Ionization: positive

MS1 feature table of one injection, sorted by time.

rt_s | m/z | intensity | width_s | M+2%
145 | 211.081 | 1.1e2 | 2 | -
146 | 467.164 | 5.3e1 | 6 | -
147 | 125.023 | 1.3e2 | 3 | -
147 | 357.992 | 1.2e2 | 3 | -
147 | 329.045 | 1.0e2 | 2 | -
147 | 358.998 | 9.3e1 | 3 | -
147 | 322.105 | 9.2e1 | 2 | -
147 | 138.055 | 7.5e1 | 3 | -
147 | 223.054 | 7.6e1 | 3 | -
147 | 385.097 | 6.1e1 | 3 | -
147 | 111.044 | 3.8e1 | 2 | -
148 | 392.080 | 5.8e1 | 3 | -
148 | 247.130 | 4.7e1 | 2 | -
148 | 143.035 | 1.3e2 | 3 | -
150 | 327.043 | 3.8e1 | 4 | -
151 | 109.030 | 4.6e1 | 3 | -
151 | 385.102 | 4.3e1 | 3 | -
151 | 313.049 | 4.6e1 | 4 | -
152 | 463.961 | 1.0e2 | 4 | -
152 | 460.946 | 8.3e1 | 4 | -
152 | 868.976 | 4.5e1 | 3 | -
152 | 330.081 | 3.5e1 | 4 | -
152 | 463.952 | 9.5e1 | 4 | -
152 | 312.074 | 8.0e1 | 3 | -
153 | 182.034 | 3.8e1 | 3 | -
154 | 167.091 | 1.3e2 | 3 | -
154 | 485.204 | 1.0e2 | 2 | -
154 | 121.085 | 8.1e1 | 3 | -
154 | 236.131 | 1.3e2 | 2 | -
155 | 163.985 | 4.5e1 | 3 | -
156 | 344.086 | 6.7e1 | 5 | -
158 | 358.085 | 6.8e1 | 6 | -
158 | 365.186 | 5.1e1 | 6 | -
158 | 155.035 | 1.4e2 | 3 | -
158 | 158.080 | 1.2e2 | 4 | -
158 | 412.026 | 4.1e1 | 4 | -
158 | 112.075 | 3.5e1 | 4 | -
159 | 137.027 | 4.6e1 | 3 | -
160 | 429.124 | 1.2e2 | 2 | -
160 | 162.056 | 7.7e1 | 3 | -
160 | 146.063 | 5.8e1 | 4 | -
164 | 282.976 | 8.8e1 | 3 | -
164 | 228.050 | 7.1e1 | 3 | -
164 | 206.047 | 3.8e1 | 5 | -
164 | 253.062 | 1.2e2 | 3 | -
164 | 182.043 | 4.6e1 | 4 | -
167 | 102.013 | 4.3e1 | 24 | -
169 | 534.001 | 7.9e1 | 3 | -
169 | 453.049 | 6.1e1 | 3 | -
169 | 174.971 | 3.9e1 | 4 | -
172 | 130.968 | 9.0e1 | 47 | -
172 | 871.233 | 4.1e1 | 4 | -
176 | 210.071 | 7.3e1 | 3 | -
177 | 186.957 | 6.1e1 | 19 | -
177 | 456.141 | 5.5e1 | 3 | -
177 | 102.016 | 4.4e1 | 11 | -
178 | 284.993 | 8.1e1 | 4 | -
178 | 199.985 | 3.4e1 | 2 | -
179 | 285.991 | 7.2e1 | 2 | -
179 | 213.037 | 6.2e1 | 3 | -
179 | 244.976 | 5.3e1 | 2 | -
181 | 186.955 | 5.3e1 | 9 | -
183 | 186.957 | 6.2e1 | 11 | -
183 | 298.094 | 9.7e1 | 3 | -
184 | 130.011 | 4.7e1 | 7 | -
185 | 398.104 | 8.8e1 | 3 | -
185 | 1030.214 | 4.7e1 | 3 | -
185 | 158.003 | 1.1e2 | 47 | -
188 | 130.009 | 4.7e1 | 47 | -
189 | 128.952 | 7.1e1 | 45 | -
191 | 349.145 | 5.2e1 | 5 | -
191 | 113.964 | 1.3e2 | 95 | -
193 | 189.075 | 9.1e1 | 3 | -
194 | 209.094 | 3.9e1 | 3 | -
194 | 434.148 | 3.9e1 | 6 | -
195 | 825.188 | 4.9e1 | 4 | -
195 | 405.094 | 1.3e2 | 3 | -
195 | 186.956 | 5.6e1 | 5 | -
197 | 102.016 | 4.3e1 | 6 | -
197 | 307.166 | 3.6e1 | 3 | -
197 | 102.013 | 4.1e1 | 16 | -
199 | 393.064 | 1.1e2 | 4 | -
199 | 950.015 | 1.0e2 | 3 | -
199 | 259.121 | 6.2e1 | 5 | -
199 | 351.096 | 5.9e1 | 5 | -
199 | 391.089 | 4.4e1 | 3 | -
199 | 283.176 | 3.7e1 | 3 | -
199 | 841.111 | 3.7e1 | 2 | -
200 | 449.059 | 1.3e2 | 4 | 15
200 | 1265.182 | 1.1e2 | 3 | -
200 | 401.095 | 9.9e1 | 3 | -
200 | 897.101 | 8.7e1 | 3 | -
200 | 277.165 | 6.3e1 | 3 | -
200 | 189.047 | 6.3e1 | 6 | -
200 | 1186.237 | 4.6e1 | 2 | -
200 | 987.193 | 1.4e2 | 2 | -
200 | 239.045 | 9.9e1 | 4 | -
200 | 991.245 | 9.9e1 | 2 | -
200 | 185.122 | 9.7e1 | 2 | -
200 | 368.098 | 9.3e1 | 4 | -
200 | 996.066 | 7.0e1 | 3 | -
200 | 189.050 | 6.9e1 | 4 | -
200 | 352.087 | 6.1e1 | 3 | -
200 | 910.237 | 5.7e1 | 2 | -
200 | 998.079 | 4.7e1 | 3 | -
200 | 873.071 | 4.5e1 | 3 | -
200 | 234.097 | 4.5e1 | 5 | -
200 | 466.013 | 3.7e1 | 3 | -
200 | 894.178 | 3.7e1 | 3 | -
200 | 815.135 | 3.6e1 | 4 | -
201 | 550.022 | 5.0e1 | 3 | -
201 | 138.129 | 4.7e1 | 3 | -
201 | 532.048 | 3.6e1 | 3 | -
201 | 467.063 | 1.1e2 | 4 | -
202 | 306.025 | 3.8e1 | 4 | -
204 | 138.057 | 6.0e1 | 3 | -
204 | 186.959 | 4.7e1 | 5 | -
205 | 325.044 | 7.3e1 | 4 | -
205 | 451.125 | 5.7e1 | 4 | -
205 | 440.035 | 5.1e1 | 3 | -
205 | 121.029 | 3.7e1 | 2 | -
205 | 225.075 | 9.4e1 | 3 | -
205 | 411.088 | 5.7e1 | 3 | -
205 | 390.173 | 5.5e1 | 2 | -
206 | 158.002 | 8.6e1 | 5 | -
208 | 148.081 | 3.8e1 | 2 | -
208 | 654.169 | 4.5e1 | 5 | -
211 | 307.174 | 1.3e2 | 3 | -
211 | 640.207 | 6.0e1 | 3 | -
211 | 558.163 | 4.3e1 | 4 | -
213 | 757.197 | 1.3e2 | 2 | -
213 | 193.049 | 1.3e2 | 3 | -
213 | 355.095 | 5.4e1 | 2 | -
215 | 141.960 | 8.6e1 | 35 | -
216 | 128.952 | 7.5e1 | 20 | -
216 | 102.014 | 4.7e1 | 14 | -
221 | 125.024 | 7.3e1 | 3 | -
224 | 422.132 | 1.0e2 | 3 | -
224 | 649.063 | 4.9e1 | 4 | -
227 | 102.013 | 4.6e1 | 9 | -
227 | 154.991 | 3.8e1 | 9 | -
227 | 293.111 | 9.8e1 | 4 | -
228 | 128.951 | 5.6e1 | 6 | -
229 | 307.174 | 1.3e2 | 3 | -
229 | 826.144 | 1.0e2 | 3 | -
229 | 398.177 | 1.0e2 | 2 | -
229 | 236.130 | 4.7e1 | 2 | -
229 | 409.103 | 1.4e2 | 3 | -
229 | 487.041 | 1.3e2 | 3 | -
229 | 800.180 | 1.1e2 | 2 | -
229 | 369.112 | 1.0e2 | 4 | -
229 | 175.041 | 1.0e2 | 2 | -
229 | 1059.213 | 8.9e1 | 2 | -
229 | 797.210 | 7.6e1 | 4 | -
229 | 549.171 | 7.1e1 | 2 | -
229 | 209.070 | 7.1e1 | 3 | -
229 | 602.082 | 6.6e1 | 2 | -
229 | 811.177 | 5.9e1 | 3 | -
229 | 373.114 | 5.8e1 | 2 | -
229 | 174.968 | 5.2e1 | 4 | -
229 | 410.100 | 3.5e1 | 4 | -
230 | 438.130 | 1.3e2 | 2 | -
230 | 233.087 | 6.8e1 | 2 | -
231 | 383.115 | 7.9e1 | 3 | -
231 | 403.109 | 5.1e1 | 6 | -
231 | 380.095 | 4.4e1 | 3 | -
231 | 385.110 | 3.8e1 | 6 | -
231 | 423.073 | 1.2e2 | 3 | -
231 | 1010.023 | 8.9e1 | 3 | -
231 | 783.206 | 7.5e1 | 4 | -
231 | 596.154 | 5.8e1 | 3 | -
231 | 880.166 | 4.6e1 | 2 | -
231 | 957.129 | 3.5e1 | 2 | -
232 | 161.079 | 1.3e2 | 3 | -
232 | 452.025 | 1.2e2 | 3 | -
232 | 269.059 | 8.2e1 | 3 | -
232 | 381.101 | 6.0e1 | 3 | -
232 | 531.984 | 5.2e1 | 3 | -
232 | 431.102 | 8.6e1 | 3 | -
232 | 177.077 | 5.0e1 | 3 | -
232 | 875.140 | 3.8e1 | 3 | -
236 | 355.113 | 5.0e1 | 2 | -
237 | 411.075 | 7.8e1 | 4 | -
237 | 612.157 | 7.6e1 | 4 | -
237 | 386.113 | 7.5e1 | 4 | -
238 | 418.163 | 1.1e2 | 3 | -
238 | 741.198 | 9.2e1 | 4 | -
238 | 664.086 | 3.9e1 | 3 | -
238 | 613.150 | 3.6e1 | 2 | -
238 | 425.074 | 1.0e2 | 3 | -
238 | 409.103 | 1.0e2 | 3 | -
238 | 224.069 | 9.0e1 | 2 | -
239 | 341.132 | 6.2e1 | 2 | -
239 | 338.003 | 6.0e1 | 3 | -
239 | 530.201 | 9.5e1 | 3 | -
239 | 700.254 | 3.8e1 | 4 | -
240 | 1257.308 | 1.1e2 | 5 | 27
240 | 726.204 | 4.3e1 | 3 | -
241 | 130.968 | 8.5e1 | 43 | -
241 | 418.235 | 5.8e1 | 3 | -
241 | 425.147 | 5.5e1 | 3 | -
241 | 209.156 | 4.0e1 | 3 | -
241 | 1259.334 | 3.7e1 | 4 | -
241 | 355.114 | 3.6e1 | 2 | -
242 | 141.960 | 8.3e1 | 55 | -
245 | 193.086 | 1.4e2 | 3 | -
245 | 128.953 | 7.3e1 | 37 | -
245 | 275.054 | 6.7e1 | 3 | -
246 | 757.197 | 9.8e1 | 4 | -
246 | 331.116 | 5.5e1 | 4 | -
246 | 161.061 | 4.0e1 | 3 | -
246 | 401.117 | 3.8e1 | 3 | -
248 | 416.183 | 7.3e1 | 3 | -
249 | 698.612 | 7.9e1 | 5 | -
249 | 207.066 | 8.2e1 | 4 | -
249 | 1181.262 | 7.7e1 | 4 | -
249 | 608.145 | 6.7e1 | 3 | -
250 | 354.110 | 6.5e1 | 3 | -
250 | 1375.294 | 6.0e1 | 4 | -
252 | 1373.315 | 4.8e1 | 5 | -
252 | 445.113 | 6.4e1 | 3 | -
253 | 721.134 | 9.4e1 | 4 | -
253 | 303.129 | 5.3e1 | 3 | -
255 | 619.107 | 5.6e1 | 4 | -
255 | 648.061 | 1.2e2 | 3 | -
255 | 275.054 | 7.7e1 | 4 | -
255 | 487.025 | 4.5e1 | 2 | -
255 | 110.019 | 3.9e1 | 26 | -
255 | 383.104 | 3.5e1 | 4 | -
256 | 162.056 | 1.4e2 | 3 | -
256 | 699.152 | 5.0e1 | 3 | -
256 | 742.188 | 3.9e1 | 3 | -
256 | 340.156 | 1.1e2 | 3 | -
256 | 172.097 | 6.6e1 | 3 | -
256 | 127.040 | 6.2e1 | 4 | -
256 | 417.065 | 5.3e1 | 3 | -
256 | 698.152 | 3.7e1 | 4 | -
256 | 517.119 | 3.7e1 | 6 | -
257 | 111.981 | 3.8e1 | 16 | -
258 | 449.097 | 9.7e1 | 4 | -
258 | 1361.329 | 5.1e1 | 4 | -
260 | 237.191 | 9.3e1 | 3 | -
260 | 625.158 | 9.2e1 | 3 | -
260 | 235.622 | 1.2e2 | 2 | -
261 | 741.199 | 8.7e1 | 3 | -
262 | 575.161 | 1.4e2 | 5 | -
262 | 772.246 | 5.7e1 | 2 | -
263 | 315.130 | 5.8e1 | 4 | -
264 | 443.286 | 1.1e2 | 3 | -
264 | 130.968 | 9.4e1 | 46 | -
265 | 512.193 | 7.7e1 | 3 | -
265 | 128.953 | 7.6e1 | 35 | -
265 | 742.196 | 4.1e1 | 4 | -
265 | 219.098 | 3.8e1 | 3 | -
266 | 452.025 | 7.6e1 | 4 | -
266 | 118.032 | 7.2e1 | 2 | -
266 | 402.117 | 6.7e1 | 4 | -
266 | 535.983 | 5.7e1 | 3 | -
266 | 177.051 | 4.9e1 | 3 | -
266 | 207.061 | 4.0e1 | 5 | -
266 | 536.983 | 3.7e1 | 3 | -
266 | 532.985 | 3.5e1 | 3 | -
267 | 205.043 | 8.8e1 | 4 | -
267 | 421.005 | 8.4e1 | 3 | -
267 | 799.315 | 7.9e1 | 3 | -
267 | 240.067 | 7.7e1 | 3 | -
267 | 877.169 | 6.0e1 | 4 | -
267 | 558.178 | 5.4e1 | 2 | -
267 | 422.013 | 4.6e1 | 4 | -
267 | 453.033 | 4.2e1 | 3 | -
267 | 441.165 | 5.8e1 | 3 | -
267 | 423.074 | 5.6e1 | 3 | -
272 | 517.121 | 8.7e1 | 5 | -
272 | 186.955 | 5.7e1 | 6 | -
272 | 826.279 | 6.8e1 | 3 | -
272 | 545.118 | 3.9e1 | 3 | -
273 | 440.103 | 1.4e2 | 3 | -
273 | 441.114 | 7.9e1 | 3 | -
273 | 189.127 | 7.6e1 | 3 | -
273 | 165.129 | 6.3e1 | 5 | -
273 | 331.117 | 4.9e1 | 5 | -
274 | 492.144 | 8.7e1 | 4 | -
274 | 575.160 | 5.1e1 | 4 | -
276 | 632.067 | 1.1e2 | 3 | -
276 | 674.096 | 8.7e1 | 3 | -
276 | 1210.198 | 5.3e1 | 2 | -
276 | 1181.256 | 4.7e1 | 2 | -
276 | 528.048 | 1.2e2 | 4 | -
276 | 569.076 | 4.5e1 | 4 | -
276 | 1065.164 | 4.2e1 | 2 | -
277 | 287.052 | 4.8e1 | 3 | -
279 | 261.010 | 5.1e1 | 3 | -
279 | 234.078 | 4.2e1 | 3 | -
279 | 503.182 | 8.5e1 | 4 | -
280 | 158.004 | 1.1e2 | 60 | -
280 | 609.166 | 4.7e1 | 4 | -
281 | 219.103 | 7.5e1 | 3 | -
281 | 186.958 | 7.4e1 | 59 | -
281 | 335.057 | 3.5e1 | 3 | -
282 | 512.196 | 3.9e1 | 3 | -
283 | 374.138 | 1.1e2 | 4 | -
283 | 410.025 | 5.0e1 | 4 | -
284 | 517.125 | 5.6e1 | 7 | -
284 | 331.116 | 3.9e1 | 6 | -
284 | 237.111 | 6.9e1 | 3 | -
284 | 102.014 | 5.8e1 | 57 | -
284 | 679.125 | 3.6e1 | 4 | -
285 | 383.104 | 4.5e1 | 6 | -
285 | 860.223 | 3.8e1 | 4 | -
286 | 186.955 | 6.3e1 | 6 | -
286 | 335.082 | 8.9e1 | 4 | -
287 | 457.102 | 7.0e1 | 3 | -
287 | 450.188 | 4.4e1 | 4 | -
287 | 436.171 | 1.4e2 | 3 | -
287 | 355.111 | 7.2e1 | 8 | -
288 | 155.073 | 4.0e1 | 3 | -
292 | 365.041 | 1.2e2 | 3 | -
292 | 589.097 | 5.9e1 | 5 | -
292 | 367.004 | 3.8e1 | 3 | -
292 | 700.134 | 1.3e2 | 4 | -
292 | 1073.131 | 1.0e2 | 4 | -
292 | 1387.235 | 7.7e1 | 3 | -
292 | 351.008 | 7.0e1 | 4 | -
292 | 733.054 | 6.6e1 | 6 | -
292 | 1021.216 | 6.5e1 | 3 | -
292 | 413.011 | 6.5e1 | 5 | -
292 | 664.109 | 4.6e1 | 4 | -
292 | 776.067 | 4.0e1 | 4 | -
292 | 1378.302 | 3.8e1 | 3 | -
292 | 677.112 | 3.7e1 | 6 | -
292 | 384.100 | 3.5e1 | 4 | -
293 | 1038.238 | 1.2e2 | 4 | -
293 | 207.289 | 1.2e2 | 4 | -
293 | 545.115 | 1.2e2 | 4 | -
293 | 1073.123 | 1.2e2 | 5 | -
293 | 1019.198 | 1.1e2 | 3 | -
293 | 531.095 | 9.0e1 | 4 | -
293 | 619.055 | 8.9e1 | 3 | -
293 | 695.126 | 8.4e1 | 4 | -
293 | 528.172 | 8.2e1 | 4 | -
293 | 738.081 | 7.3e1 | 6 | -
293 | 373.073 | 7.3e1 | 4 | -
293 | 733.068 | 6.7e1 | 3 | -
293 | 696.153 | 6.6e1 | 5 | -
293 | 700.618 | 6.0e1 | 3 | -
293 | 664.117 | 5.7e1 | 4 | -
293 | 559.082 | 5.1e1 | 3 | -
293 | 1420.207 | 4.9e1 | 3 | -
293 | 885.188 | 4.5e1 | 3 | -
293 | 1089.122 | 3.5e1 | 3 | -
293 | 513.082 | 1.3e2 | 5 | -
293 | 1059.110 | 1.2e2 | 4 | -
293 | 665.120 | 9.9e1 | 3 | -
293 | 503.106 | 9.5e1 | 3 | -
293 | 1413.197 | 9.1e1 | 4 | -
293 | 331.114 | 8.9e1 | 4 | -
293 | 355.063 | 8.4e1 | 4 | -
293 | 1399.179 | 7.6e1 | 3 | -
293 | 327.066 | 7.0e1 | 8 | -
293 | 391.061 | 6.6e1 | 3 | -
293 | 176.045 | 6.0e1 | 3 | -
293 | 601.050 | 5.6e1 | 5 | -
293 | 357.073 | 4.4e1 | 3 | -
293 | 667.126 | 3.7e1 | 4 | -
294 | 913.209 | 1.2e2 | 5 | -
295 | 469.169 | 8.1e1 | 4 | -
295 | 229.976 | 7.0e1 | 10 | -
296 | 251.184 | 6.6e1 | 6 | -
296 | 380.092 | 6.0e1 | 3 | -
296 | 212.093 | 3.7e1 | 5 | -
296 | 102.016 | 3.7e1 | 5 | -
297 | 182.981 | 3.6e1 | 4 | -
297 | 460.189 | 3.6e1 | 3 | -
297 | 649.116 | 1.1e2 | 3 | -
297 | 372.122 | 9.9e1 | 4 | -
297 | 529.034 | 5.8e1 | 4 | -
297 | 1129.044 | 3.8e1 | 4 | -
297 | 386.138 | 3.8e1 | 3 | -
298 | 339.068 | 1.4e2 | 5 | -
298 | 207.417 | 7.8e1 | 3 | -
298 | 707.113 | 3.7e1 | 6 | -
298 | 305.025 | 3.5e1 | 3 | -
298 | 719.077 | 1.2e2 | 4 | -
299 | 393.993 | 7.9e1 | 5 | -
301 | 209.150 | 3.9e1 | 3 | -
302 | 341.133 | 8.2e1 | 5 | -
302 | 718.251 | 3.5e1 | 5 | -
303 | 191.035 | 4.2e1 | 5 | -
304 | 182.191 | 8.7e1 | 4 | -
304 | 154.993 | 3.5e1 | 5 | -
305 | 914.213 | 6.0e1 | 6 | -
306 | 463.168 | 3.9e1 | 4 | -
306 | 559.192 | 6.0e1 | 3 | -
307 | 335.057 | 7.3e1 | 5 | -
307 | 102.014 | 4.9e1 | 25 | -
307 | 317.047 | 4.0e1 | 7 | -
307 | 191.144 | 3.7e1 | 3 | -
308 | 182.082 | 5.3e1 | 4 | -
310 | 582.193 | 4.6e1 | 3 | -
312 | 384.141 | 3.9e1 | 4 | -
